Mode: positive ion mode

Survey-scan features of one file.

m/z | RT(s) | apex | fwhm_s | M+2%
441.330 | 143 | 1.5e4 | 2 | -
255.945 | 143 | 1.3e4 | 3 | -
114.091 | 143 | 5.9e3 | 2 | -
126.990 | 143 | 5.8e3 | 15 | -
281.113 | 143 | 2.2e4 | 2 | -
139.017 | 143 | 1.1e4 | 41 | -
437.261 | 143 | 3.7e4 | 3 | -
459.245 | 144 | 8.1e3 | 3 | -
593.301 | 144 | 7.6e3 | 2 | -
618.816 | 144 | 2.3e4 | 2 | -
618.561 | 144 | 1.7e4 | 2 | -
593.553 | 144 | 1.0e4 | 2 | -
141.001 | 144 | 9.2e3 | 65 | -
619.314 | 144 | 7.8e3 | 2 | -
459.241 | 144 | 7.6e3 | 2 | -
448.251 | 144 | 7.6e3 | 2 | -
628.299 | 144 | 6.7e3 | 2 | -
304.494 | 144 | 5.2e3 | 2 | -
412.558 | 145 | 5.3e3 | 4 | -
390.188 | 145 | 7.2e3 | 2 | -
231.907 | 145 | 7.0e3 | 16 | -
272.933 | 146 | 9.0e3 | 22 | -
533.861 | 146 | 8.0e3 | 2 | -
283.175 | 146 | 5.6e4 | 2 | -
321.128 | 146 | 1.1e4 | 1 | -
300.199 | 146 | 8.3e3 | 2 | -
498.018 | 147 | 1.6e4 | 2 | -
498.271 | 147 | 1.5e4 | 2 | -
686.315 | 147 | 7.7e3 | 3 | -
663.687 | 147 | 7.6e3 | 1 | -
155.153 | 147 | 5.7e3 | 3 | -
239.966 | 147 | 8.1e3 | 8 | -
218.151 | 148 | 8.4e3 | 9 | -
236.995 | 148 | 5.3e3 | 3 | -
319.134 | 148 | 1.3e4 | 2 | -
470.721 | 148 | 1.2e4 | 2 | -
341.116 | 148 | 1.1e4 | 2 | -
326.801 | 148 | 5.8e3 | 2 | -
301.117 | 149 | 6.3e3 | 3 | -
384.772 | 149 | 1.5e4 | 2 | -
128.019 | 149 | 1.8e4 | 27 | -
118.122 | 149 | 8.2e3 | 12 | -
712.223 | 149 | 7.8e3 | 2 | -
174.021 | 150 | 9.9e3 | 2 | -
830.760 | 150 | 5.3e3 | 3 | -
269.126 | 151 | 2.8e4 | 2 | -
188.069 | 151 | 8.3e3 | 2 | -
298.042 | 151 | 7.2e4 | 2 | -
279.093 | 151 | 6.1e4 | 1 | -
241.977 | 151 | 4.2e4 | 2 | -
88.951 | 151 | 2.8e4 | 2 | -
316.051 | 151 | 2.3e4 | 2 | -
198.938 | 151 | 1.9e4 | 1 | -
188.918 | 151 | 1.6e4 | 2 | -
318.875 | 151 | 1.6e4 | 2 | -
285.100 | 151 | 1.4e4 | 2 | -
88.021 | 151 | 1.2e4 | 2 | -
231.907 | 151 | 1.0e4 | 4 | -
120.079 | 151 | 1.0e4 | 3 | -
100.111 | 151 | 9.5e3 | 1 | -
167.012 | 151 | 2.0e4 | 39 | -
585.371 | 151 | 8.9e3 | 3 | -
540.527 | 151 | 5.5e3 | 3 | -
218.151 | 152 | 7.5e3 | 1 | -
510.584 | 152 | 3.0e4 | 2 | -
130.158 | 153 | 6.3e3 | 4 | -
255.942 | 153 | 1.4e4 | 8 | -
239.966 | 153 | 7.8e3 | 7 | -
183.078 | 153 | 9.0e3 | 2 | -
396.174 | 153 | 7.2e3 | 2 | -
236.999 | 153 | 5.8e3 | 4 | -
365.154 | 154 | 4.2e4 | 2 | -
552.256 | 154 | 5.2e3 | 1 | -
218.151 | 154 | 7.4e3 | 2 | -
653.318 | 154 | 6.0e3 | 3 | -
246.170 | 155 | 3.0e4 | 2 | -
358.202 | 155 | 6.7e3 | 2 | -
363.161 | 156 | 2.4e4 | 2 | -
385.143 | 156 | 1.2e4 | 2 | -
564.315 | 156 | 6.7e3 | 2 | -
791.907 | 156 | 1.4e4 | 2 | -
717.772 | 156 | 1.1e4 | 2 | -
770.903 | 156 | 9.4e3 | 2 | -
850.734 | 156 | 9.2e3 | 3 | -
837.751 | 156 | 9.0e3 | 3 | -
594.560 | 156 | 8.4e3 | 2 | -
661.055 | 156 | 7.8e3 | 3 | -
733.233 | 156 | 7.6e3 | 2 | -
578.431 | 156 | 6.5e3 | 2 | -
950.089 | 156 | 6.3e3 | 2 | -
691.069 | 156 | 5.6e3 | 2 | -
728.799 | 156 | 5.5e3 | 3 | -
661.204 | 156 | 5.4e3 | 3 | -
855.267 | 156 | 5.3e3 | 2 | -
695.073 | 156 | 7.4e4 | 2 | -
694.786 | 156 | 6.1e4 | 2 | -
695.215 | 156 | 6.0e4 | 2 | -
840.734 | 156 | 5.7e4 | 3 | -
831.749 | 156 | 5.3e4 | 2 | -
619.193 | 156 | 5.0e4 | 2 | -
